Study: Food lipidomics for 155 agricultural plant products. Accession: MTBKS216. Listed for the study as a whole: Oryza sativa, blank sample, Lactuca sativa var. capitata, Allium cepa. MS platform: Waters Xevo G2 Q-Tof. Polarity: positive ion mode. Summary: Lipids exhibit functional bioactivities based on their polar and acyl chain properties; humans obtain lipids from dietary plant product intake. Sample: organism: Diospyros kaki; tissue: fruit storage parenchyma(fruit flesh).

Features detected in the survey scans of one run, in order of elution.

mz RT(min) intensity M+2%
858.694 6.79 3.9e2 -
167.037 6.79 3.0e2 -
199.171 6.80 8.1e2 -
824.640 6.80 2.8e2 -
149.931 6.80 7.8e2 -
823.650 6.80 6.4e2 -
128.103 6.80 2.3e2 -
151.124 6.81 4.1e2 -
207.160 6.81 3.6e2 -
183.149 6.81 3.5e2 -
158.154 6.81 3.0e2 -
821.670 6.81 5.1e2 -
450.357 6.81 2.7e2 -
760.575 6.81 2.6e2 -
111.093 6.82 3.0e2 -
139.127 6.82 2.6e2 -
872.695 6.82 2.5e2 -
139.122 6.83 3.9e2 -
151.118 6.84 2.8e2 -
125.107 6.85 4.7e2 -
696.657 6.85 3.8e2 -
129.106 6.85 3.4e2 -
142.122 6.85 2.7e2 -
190.959 6.85 7.2e2 -
129.098 6.85 4.8e2 -
251.186 6.85 3.6e2 -
859.707 6.85 3.0e2 -
795.605 6.85 6.4e2 -
155.118 6.85 4.5e2 -
392.283 6.85 3.3e2 -
714.521 6.85 2.3e2 -
696.649 6.86 7.0e2 -
909.255 6.86 3.1e2 -
660.635 6.86 2.6e2 -
419.315 6.86 2.3e2 -
188.959 6.87 8.2e2 -
795.629 6.87 7.2e2 -
139.120 6.87 4.4e2 -
907.289 6.87 4.0e2 -
714.488 6.87 2.5e2 -
697.649 6.88 6.3e2 -
392.290 6.88 4.9e2 -
149.935 6.88 4.7e2 -
782.562 6.88 3.1e2 -
595.487 6.88 2.7e2 -
907.245 6.88 3.5e2 -
183.151 6.88 3.2e2 -
139.123 6.88 3.2e2 -
279.092 6.88 2.5e2 -
907.257 6.89 7.2e2 -
519.297 6.89 3.1e2 -
758.570 6.89 3.0e2 -
235.171 6.89 2.7e2 -
906.267 6.89 7.5e2 -
698.632 6.89 5.0e2 -
279.155 6.89 3.6e2 -
698.664 6.89 2.7e2 -
794.607 6.90 4.0e2 -
794.638 6.91 4.3e2 -
207.159 6.91 3.3e2 -
151.124 6.91 6.4e2 -
821.643 6.91 4.1e2 -
906.240 6.92 4.8e2 -
155.118 6.92 3.1e2 -
535.432 6.92 2.6e2 -
392.290 6.92 3.2e2 -
450.348 6.92 2.4e2 -
698.640 6.92 2.3e2 -
131.103 6.93 4.3e2 -
111.096 6.93 3.2e2 -
688.657 6.93 2.9e2 -
436.341 6.93 4.3e2 -
727.668 6.93 3.7e2 -
167.031 6.93 2.4e2 -
129.102 6.94 3.3e2 -
205.080 6.94 2.8e2 -
782.578 6.94 2.4e2 -
696.649 6.94 4.6e2 -
823.673 6.94 3.8e2 -
139.120 6.94 2.8e2 -
820.630 6.95 4.9e2 -
338.341 6.95 3.3e2 -
728.687 6.95 5.2e2 -
279.154 6.95 4.4e2 -
580.448 6.95 4.1e2 -
114.092 6.95 3.5e2 -
786.612 6.95 2.8e2 -
183.149 6.96 4.7e2 -
139.114 6.96 2.8e2 -
190.958 6.97 7.2e2 -
139.123 6.97 5.0e2 -
167.036 6.97 3.5e2 -
149.023 6.97 7.6e2 -
170.151 6.97 2.7e2 -
427.375 6.98 3.4e2 -
850.304 6.98 2.7e2 -
538.442 6.98 6.1e2 -
171.152 6.99 3.1e2 -
714.510 6.99 2.5e2 -
794.605 6.99 2.3e2 -
338.341 6.99 6.0e2 -
111.093 6.99 3.9e2 -
111.088 7.00 4.9e2 -
137.108 7.00 3.2e2 -
824.660 7.01 4.0e2 -
796.613 7.01 2.9e2 -
821.667 7.01 2.9e2 -
786.606 7.02 3.4e2 -
199.175 7.02 3.2e2 -
156.135 7.02 2.6e2 -
188.204 7.02 2.3e2 -
821.641 7.02 2.9e2 -
151.123 7.03 3.8e2 -
167.033 7.03 3.4e2 -
847.293 7.03 2.7e2 -
165.141 7.03 2.5e2 -
786.590 7.04 5.9e2 -
114.088 7.04 2.9e2 -
778.622 7.04 2.7e2 -
142.125 7.04 2.5e2 -
111.090 7.05 7.6e2 -
149.925 7.05 4.2e2 -
190.944 7.05 5.4e2 -
129.101 7.05 4.8e2 -
279.157 7.05 3.7e2 -
165.132 7.05 3.4e2 -
779.599 7.05 2.3e2 -
779.653 7.05 2.7e2 -
797.624 7.06 5.0e2 -
779.634 7.06 4.3e2 -
147.923 7.06 3.0e2 -
688.490 7.06 2.3e2 -
219.173 7.06 2.6e2 -
392.293 7.07 3.8e2 -
535.416 7.07 3.3e2 -
822.676 7.07 2.3e2 -
128.111 7.07 6.4e2 -
207.163 7.07 5.0e2 -
864.707 7.07 2.9e2 -
427.375 7.08 3.8e2 -
752.707 7.08 2.4e2 -
183.149 7.08 5.2e2 -
167.031 7.08 2.5e2 -
171.150 7.09 5.7e2 -
893.738 7.09 3.2e2 -
279.093 7.09 2.8e2 -
758.559 7.09 2.6e2 -
392.287 7.10 5.0e2 -
199.167 7.10 2.6e2 -
114.093 7.11 5.6e2 -
450.340 7.11 4.9e2 -
190.959 7.11 6.8e2 -
853.666 7.11 2.8e2 -
710.663 7.11 3.9e2 -
761.601 7.11 3.6e2 -
782.576 7.12 4.9e2 -
797.652 7.12 3.9e2 -
812.653 7.12 6.7e2 -
854.692 7.12 4.1e2 -
167.035 7.13 3.3e2 -
795.627 7.14 4.3e2 -
125.108 7.14 4.0e2 -
129.105 7.14 3.4e2 -
392.284 7.15 4.6e2 -
111.092 7.15 4.4e2 -
809.700 7.15 3.8e2 -
191.105 7.15 2.7e2 -
427.370 7.15 2.6e2 -
808.683 7.16 7.7e2 -
810.726 7.16 3.4e2 -
139.120 7.16 2.9e2 -
779.631 7.16 7.0e2 -
301.210 7.16 2.3e2 -
931.710 7.16 6.9e2 -
861.539 7.16 5.8e2 -
427.383 7.16 4.7e2 -
892.719 7.17 8.0e2 -
804.645 7.17 5.1e2 -
171.143 7.17 4.7e2 -
338.344 7.17 3.3e2 -
777.634 7.17 2.7e2 -
934.774 7.17 2.6e2 -
167.030 7.17 2.5e2 -
118.085 7.17 2.4e2 -
155.116 7.17 3.4e2 -
1007.820 7.17 2.5e2 -
960.770 7.18 5.3e2 -
279.164 7.18 4.0e2 -
810.710 7.18 2.6e2 -
892.705 7.19 7.3e2 -
797.603 7.19 3.4e2 -
822.648 7.19 6.6e2 -
896.680 7.19 4.0e2 -
895.696 7.19 3.3e2 -
450.366 7.19 2.3e2 -
427.379 7.20 4.8e2 -
932.740 7.20 6.3e2 -
919.778 7.20 4.1e2 -
450.352 7.20 2.7e2 -
251.127 7.20 4.2e2 -
840.700 7.20 2.3e2 -
823.655 7.21 5.5e2 -
156.141 7.21 3.8e2 -
761.629 7.21 3.4e2 -
749.605 7.21 5.2e2 -
797.649 7.22 5.1e2 -
171.150 7.22 4.2e2 -
749.644 7.22 3.4e2 -
808.670 7.22 2.8e2 -
301.212 7.22 2.6e2 -
911.670 7.22 2.3e2 -
918.755 7.22 6.0e2 -
821.649 7.22 3.1e2 -
139.120 7.22 3.1e2 -
787.599 7.22 2.6e2 -
158.157 7.22 2.3e2 -
761.601 7.23 5.2e2 -
170.117 7.23 4.9e2 -
129.097 7.23 4.2e2 -
780.638 7.23 4.0e2 -
151.123 7.23 3.8e2 -
199.168 7.23 3.4e2 -
279.154 7.23 4.0e2 -
806.649 7.23 3.7e2 -
392.293 7.23 3.3e2 -
167.040 7.23 3.2e2 -
155.113 7.23 2.3e2 -
823.665 7.23 3.9e2 -
251.190 7.23 2.5e2 -
301.218 7.24 4.9e2 -
797.627 7.24 3.1e2 -
111.091 7.24 4.4e2 -
129.102 7.24 3.6e2 -
805.657 7.25 6.1e2 -
822.658 7.25 3.5e2 -
923.739 7.25 2.6e2 -
714.510 7.25 2.4e2 -
882.722 7.25 7.2e2 -
884.751 7.25 2.7e2 -
279.160 7.25 2.5e2 -
535.427 7.26 4.0e2 -
806.665 7.26 5.7e2 -
795.625 7.26 4.8e2 -
840.719 7.27 4.3e2 -
183.153 7.27 3.8e2 -
155.120 7.27 3.0e2 -
984.291 7.28 3.5e2 -
219.171 7.28 3.1e2 -
190.957 7.28 6.1e2 -
777.623 7.28 3.9e2 -
114.088 7.28 2.8e2 -
169.130 7.29 8.3e2 -
537.442 7.29 4.6e2 -
982.272 7.29 6.5e2 -
219.178 7.29 4.8e2 -
653.398 7.29 3.1e2 -
188.961 7.30 7.9e2 -
392.282 7.30 3.4e2 -
279.093 7.30 2.4e2 -
535.435 7.30 2.3e2 -
149.024 7.30 6.8e2 -
822.636 7.30 3.4e2 -
279.165 7.30 2.6e2 -
137.105 7.30 2.3e2 -
796.616 7.30 5.3e2 -
788.636 7.30 4.0e2 -
821.660 7.31 4.2e2 -
724.681 7.31 7.5e2 -
647.379 7.31 5.4e2 -
981.282 7.32 6.1e2 -
787.653 7.32 4.3e2 -
450.361 7.32 3.2e2 -
156.139 7.32 2.8e2 -
125.106 7.32 3.7e2 -
982.804 7.33 3.3e2 -
880.749 7.33 2.4e2 -
647.360 7.33 6.1e2 -
871.673 7.33 6.0e2 -
725.674 7.33 2.6e2 -
871.691 7.34 3.8e2 -
279.165 7.35 3.7e2 -
869.735 7.35 3.1e2 -
894.758 7.36 6.5e2 -
139.124 7.36 4.8e2 -
787.640 7.36 4.5e2 -
794.610 7.36 3.4e2 -
538.448 7.36 2.7e2 -
872.709 7.36 2.6e2 -
909.773 7.37 7.3e2 -
881.741 7.37 3.3e2 -
648.378 7.37 3.2e2 -
795.626 7.37 7.4e2 -
724.699 7.37 4.1e2 -
936.782 7.37 3.9e2 -
789.636 7.37 3.6e2 -
786.600 7.37 2.4e2 -
338.346 7.38 4.9e2 -
937.781 7.38 4.5e2 -
279.159 7.38 4.3e2 -
788.633 7.38 3.0e2 -
301.217 7.38 3.0e2 -
111.095 7.38 2.7e2 -
149.928 7.38 6.6e2 -
777.608 7.39 5.5e2 -
188.960 7.39 6.7e2 -
921.303 7.39 6.2e2 -
796.623 7.39 6.0e2 -
907.754 7.39 5.0e2 -
923.313 7.39 3.5e2 -
195.124 7.39 3.0e2 -
752.676 7.40 3.8e2 -
894.771 7.40 2.9e2 -
762.623 7.40 7.1e2 -
908.742 7.40 7.0e2 -
787.626 7.40 6.8e2 -
427.374 7.40 4.7e2 -
279.099 7.40 4.5e2 -
158.160 7.40 3.6e2 -
937.791 7.40 2.5e2 -
167.031 7.40 2.4e2 -
922.306 7.41 6.6e2 -
183.147 7.41 4.8e2 -
129.105 7.41 4.6e2 -
207.158 7.41 3.2e2 -
777.623 7.41 7.0e2 -
171.149 7.41 5.2e2 -
822.646 7.41 2.8e2 -
301.221 7.41 4.7e2 -
199.171 7.41 3.1e2 -
125.109 7.41 2.9e2 -
921.315 7.42 7.5e2 -
795.611 7.42 6.0e2 -
128.108 7.42 5.2e2 -
114.094 7.42 3.3e2 -
788.643 7.43 4.9e2 -
821.662 7.43 3.8e2 -
816.679 7.43 3.2e2 -
740.669 7.43 2.4e2 -
821.649 7.43 5.4e2 -
197.162 7.43 2.7e2 -
868.739 7.43 2.4e2 -
155.115 7.44 3.4e2 -
935.802 7.44 4.3e2 -
816.715 7.44 3.2e2 -
894.785 7.44 2.6e2 -
897.671 7.44 2.3e2 -
1009.839 7.45 4.9e2 -
301.216 7.45 3.9e2 -
338.339 7.45 3.8e2 -
151.124 7.45 3.5e2 -
804.656 7.45 5.7e2 -
169.130 7.45 5.4e2 -
538.444 7.45 3.2e2 -
188.956 7.46 7.2e2 -
805.634 7.46 5.1e2 25
741.671 7.46 2.9e2 -
762.630 7.46 2.9e2 -
803.630 7.47 3.9e2 -
962.777 7.47 3.3e2 -
541.479 7.47 3.0e2 -
895.724 7.47 2.8e2 -
920.316 7.47 3.6e2 -
450.363 7.48 5.6e2 -
787.632 7.48 4.3e2 -
139.120 7.48 2.9e2 -
897.700 7.48 2.6e2 -
427.375 7.49 5.2e2 -
167.031 7.49 4.7e2 -
392.288 7.49 3.8e2 -
854.736 7.49 3.3e2 -
170.157 7.49 2.8e2 -
804.637 7.50 7.8e2 -
893.722 7.50 7.2e2 -
883.750 7.50 6.8e2 -
129.102 7.50 4.6e2 -
167.037 7.50 4.1e2 -
128.103 7.50 3.3e2 -
183.156 7.50 3.3e2 -
534.430 7.50 2.5e2 -
169.136 7.51 8.0e2 -
188.959 7.51 7.7e2 -
847.671 7.51 5.7e2 -
207.161 7.51 4.6e2 -
854.717 7.51 3.6e2 -
125.112 7.51 3.1e2 -
419.320 7.51 2.6e2 -
777.610 7.53 7.4e2 -
125.108 7.53 5.0e2 -
541.457 7.53 4.3e2 -
795.621 7.53 3.5e2 -
714.503 7.53 2.9e2 -
806.656 7.53 2.5e2 -
870.754 7.53 3.5e2 -
171.155 7.53 3.8e2 -
912.777 7.53 2.4e2 -
805.637 7.54 5.3e2 -
128.108 7.54 4.6e2 -
922.762 7.54 3.5e2 -
921.746 7.54 3.0e2 -
881.739 7.55 4.6e2 -
